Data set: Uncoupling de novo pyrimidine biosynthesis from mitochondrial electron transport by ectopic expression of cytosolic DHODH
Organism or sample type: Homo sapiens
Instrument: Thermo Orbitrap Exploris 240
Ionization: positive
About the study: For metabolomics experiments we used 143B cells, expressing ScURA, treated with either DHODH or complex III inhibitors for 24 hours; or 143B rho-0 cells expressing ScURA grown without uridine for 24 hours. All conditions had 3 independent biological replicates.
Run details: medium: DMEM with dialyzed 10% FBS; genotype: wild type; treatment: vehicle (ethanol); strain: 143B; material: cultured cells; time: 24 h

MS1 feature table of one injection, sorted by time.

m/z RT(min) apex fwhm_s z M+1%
308.222 1.41 7.3e5 17 1 23
359.327 1.41 7.0e5 15 - -
228.196 1.41 6.6e5 14 - -
358.223 1.41 5.3e5 13 - -
307.238 1.41 4.5e5 15 1 20
200.165 1.41 3.6e5 12 - -
307.111 1.41 3.5e5 7 - -
239.164 1.41 2.8e5 13 - -
544.340 1.41 2.8e5 21 - -
254.248 1.41 2.7e5 14 - -
204.105 1.41 2.6e5 6 - -
261.221 1.41 2.5e5 14 - -
193.122 1.41 2.3e5 13 - -
237.149 1.41 2.2e5 15 - -
211.169 1.41 2.2e5 15 - -
494.324 1.41 2.1e5 19 - -
91.054 1.41 2.1e5 7 - -
229.144 1.41 2.0e5 19 - -
193.159 1.41 1.9e5 14 - -
290.212 1.41 1.7e5 13 - -
212.201 1.41 1.6e5 13 - -
491.361 1.41 1.5e5 15 - -
226.926 1.41 1.4e5 29 - -
267.159 1.41 1.4e5 11 - -
205.144 1.41 1.4e5 9 - -
121.065 1.41 1.4e5 15 - -
189.069 1.41 1.3e5 5 - -
185.154 1.41 1.3e5 15 - -
243.159 1.41 1.3e5 14 - -
288.217 1.41 1.2e5 7 - -
366.226 1.41 1.2e5 11 - -
387.195 1.41 1.1e5 18 - -
505.212 1.41 1.1e5 6 - -
371.254 1.41 1.1e5 6 - -
178.107 1.41 1.1e5 50 - -
285.170 1.41 1.1e5 9 - -
282.207 1.41 1.1e5 10 - -
288.181 1.41 1.0e5 11 - -
127.112 1.41 1.0e5 9 - -
167.143 1.41 1.0e5 9 - -
